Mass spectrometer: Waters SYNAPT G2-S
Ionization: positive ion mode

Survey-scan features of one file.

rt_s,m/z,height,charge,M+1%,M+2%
53,343.2964,2.0e3,-,-,-
53,353.2073,2.0e3,-,-,-
53,477.3267,1.8e3,-,-,-
53,186.1851,1.5e3,-,-,-
54,444.4189,2.3e3,-,-,-
54,495.3075,1.8e3,-,-,-
55,294.8880,2.7e3,-,-,-
55,360.8871,2.7e3,-,-,-
55,143.0727,1.5e3,-,-,-
56,438.8702,2.4e3,-,-,-
56,330.8500,2.4e3,-,-,-
56,267.1628,2.3e3,-,-,-
56,381.2539,2.1e3,-,-,-
56,184.9695,1.8e3,-,-,-
56,603.4930,1.7e3,-,-,-
56,351.8954,1.5e3,-,-,-
57,319.1926,2.0e3,-,-,-
57,292.8654,1.7e3,-,-,-
57,272.9143,1.7e3,-,-,-
57,388.9003,1.7e3,-,-,-
57,392.1559,1.6e3,-,-,-
59,578.7888,2.3e3,-,-,-
59,408.8513,2.2e3,-,-,-
59,224.9663,1.7e3,-,-,-
59,447.2687,1.6e3,-,-,-
60,585.4831,1.8e3,-,-,-
60,575.4628,1.8e3,-,-,-
61,404.8529,2.3e3,-,-,-
61,169.0112,1.9e3,-,-,-
62,328.8927,2.9e3,-,-,-
62,652.7970,2.3e3,-,-,-
62,669.6200,1.8e3,-,-,-
62,187.1263,1.7e3,-,-,-
62,418.2629,1.6e3,-,-,-
62,492.8826,1.4e3,-,-,-
63,401.1670,2.2e3,-,-,-
63,269.2088,2.1e3,-,-,-
63,556.3016,2.0e3,-,-,-
63,276.9534,1.9e3,-,-,-
63,330.9092,1.7e3,-,-,-
64,193.1215,1.7e3,-,-,-
64,608.3839,1.7e3,-,-,-
64,275.1145,1.5e3,-,-,-
65,515.4074,2.2e3,-,-,-
65,348.8593,2.2e3,-,-,-
65,172.9528,2.0e3,-,-,-
65,687.3760,2.0e3,-,-,-
65,191.9412,1.7e3,-,-,-
65,177.1641,1.4e3,-,-,-
66,357.2070,2.6e3,-,-,-
66,265.1774,1.8e3,-,-,-
66,184.9698,1.7e3,-,-,-
66,303.2284,1.7e3,-,-,-
68,553.3694,2.2e3,-,-,-
68,236.9215,2.0e3,-,-,-
68,168.9909,1.9e3,-,-,-
68,170.9910,1.7e3,-,-,-
68,457.3207,1.7e3,-,-,-
68,171.0996,1.7e3,-,-,-
68,318.9027,1.7e3,-,-,-
69,369.2284,2.2e3,-,-,-
69,458.8525,1.6e3,-,-,-
70,470.3313,2.2e3,-,-,-
70,406.1713,2.1e3,-,-,-
70,327.1793,1.9e3,-,-,-
70,241.1411,1.9e3,-,-,-
70,527.3204,1.9e3,-,-,-
70,186.1853,1.7e3,-,-,-
70,239.1267,1.6e3,-,-,-
71,490.8447,2.4e3,-,-,-
71,400.8751,2.3e3,-,-,-
71,328.8969,2.1e3,-,-,-
71,240.2324,1.9e3,-,-,-
72,421.2319,2.9e3,-,-,-
72,109.0244,2.2e3,-,-,-
72,313.1640,1.8e3,-,-,-
72,215.1259,1.8e3,-,-,-
72,652.4103,1.7e3,-,-,-
72,311.1868,1.7e3,-,-,-
72,305.2453,1.6e3,-,-,-
73,139.0534,4.2e3,-,-,-
73,339.2177,2.1e3,-,-,-
73,277.1783,2.0e3,-,-,-
73,404.8521,2.0e3,-,-,-
73,196.9610,2.0e3,-,-,-
73,430.8726,1.8e3,-,-,-
73,255.1931,1.6e3,-,-,-
74,328.8889,2.1e3,-,-,-
74,272.9462,1.9e3,-,-,-
74,638.3912,1.8e3,-,-,-
74,477.8218,1.6e3,-,-,-
74,313.2733,1.5e3,-,-,-
75,250.1785,2.0e3,-,-,-
75,331.2153,2.0e3,-,-,-
75,366.8856,1.9e3,-,-,-
75,192.8875,1.9e3,-,-,-
75,168.9576,1.8e3,-,-,-
75,351.8961,1.7e3,-,-,-
75,183.0272,1.5e3,-,-,-
78,382.8641,2.4e3,-,-,-
78,575.4630,1.8e3,-,-,-
78,283.9083,1.8e3,-,-,-
78,119.0194,1.7e3,-,-,-
78,616.8228,1.6e3,-,-,-
78,299.1889,1.6e3,-,-,-
78,86.9538,1.4e3,-,-,-
79,467.3492,2.6e3,-,-,-
79,577.4804,1.9e3,-,-,-
79,497.3942,1.8e3,-,-,-
79,284.8952,1.8e3,-,-,-
79,221.1530,1.8e3,-,-,-
79,220.9057,1.8e3,-,-,-
80,311.1655,3.3e3,-,-,-
80,578.7911,1.9e3,-,-,-
80,259.2421,1.7e3,-,-,-
81,266.8872,2.4e3,-,-,-
81,353.2072,1.9e3,-,-,-
81,610.8075,1.9e3,-,-,-
81,130.9333,1.9e3,-,-,-
81,615.4935,1.8e3,-,-,-
81,494.3151,1.7e3,-,-,-
81,234.9484,1.7e3,-,-,-
82,191.1795,2.1e3,-,-,-
82,288.8720,2.1e3,-,-,-
82,613.3395,1.8e3,-,-,-
82,410.8726,1.7e3,-,-,-
83,129.0308,1.8e3,-,-,-
83,195.1007,1.8e3,-,-,-
83,332.8523,1.7e3,-,-,-
84,495.3089,1.9e3,-,-,-
84,652.7938,1.8e3,-,-,-
84,333.2397,1.7e3,-,-,-
85,538.8128,2.5e3,-,-,-
85,276.9537,2.0e3,-,-,-
85,563.4639,1.9e3,-,-,-
85,378.8410,1.9e3,-,-,-
85,265.1781,1.4e3,-,-,-
87,432.8517,2.5e3,-,-,-
87,502.8399,2.2e3,-,-,-
87,358.8573,2.2e3,-,-,-
87,408.8518,2.0e3,-,-,-
87,140.9177,1.5e3,-,-,-
87,236.9210,1.5e3,-,-,-
88,302.8542,1.5e3,-,-,-
88,231.2516,1.4e3,-,-,-
89,200.9381,1.9e3,-,-,-
89,200.9516,1.7e3,-,-,-
90,393.3078,3.6e3,-,-,-
90,224.9173,2.4e3,-,-,-
90,579.4350,1.9e3,-,-,-
90,669.6196,1.8e3,-,-,-
90,149.1327,1.6e3,-,-,-
90,494.3180,1.4e3,-,-,-
91,324.2279,2.2e3,-,-,-
91,303.2294,1.9e3,-,-,-
91,131.0861,1.5e3,-,-,-
92,406.8512,2.3e3,-,-,-
92,193.1213,2.0e3,-,-,-
92,191.9416,1.8e3,-,-,-
92,585.4846,1.8e3,-,-,-
92,135.1173,1.7e3,-,-,-
93,538.8055,1.9e3,-,-,-
93,368.4247,1.8e3,-,-,-
93,233.9315,1.6e3,-,-,-
94,353.2076,2.3e3,-,-,-
94,328.8980,2.0e3,-,-,-
94,95.0087,1.7e3,-,-,-
94,356.8665,1.6e3,-,-,-
96,495.3789,1.9e3,-,-,-
96,172.9855,1.7e3,-,-,-
97,277.1787,1.6e3,-,-,-
98,483.3786,1.8e3,-,-,-
98,109.0245,1.8e3,-,-,-
98,234.9480,1.6e3,-,-,-
98,355.0701,1.4e3,-,-,-
99,553.3703,2.1e3,-,-,-
99,478.8126,2.0e3,-,-,-
99,168.9909,1.9e3,-,-,-
99,313.1637,1.7e3,-,-,-
100,516.8151,3.2e3,-,-,-
100,272.9144,2.7e3,-,-,-
100,294.8877,2.6e3,-,-,-
100,490.8429,2.6e3,-,-,-
100,438.8293,2.4e3,-,-,-
100,258.8951,2.0e3,-,-,-
100,272.9468,2.0e3,-,-,-
100,256.2635,1.9e3,-,-,-
100,278.9143,1.9e3,-,-,-
100,240.2327,1.7e3,-,-,-
100,430.9129,1.6e3,-,-,-
101,160.9235,1.8e3,-,-,-
101,231.2107,1.7e3,-,-,-
101,275.1159,1.5e3,-,-,-
102,292.8662,2.4e3,-,-,-
102,224.9119,2.0e3,-,-,-
102,600.7846,1.6e3,-,-,-
102,419.1773,1.5e3,-,-,-
102,309.1302,1.5e3,-,-,-
103,328.8935,2.4e3,-,-,-
103,564.8190,2.2e3,-,-,-
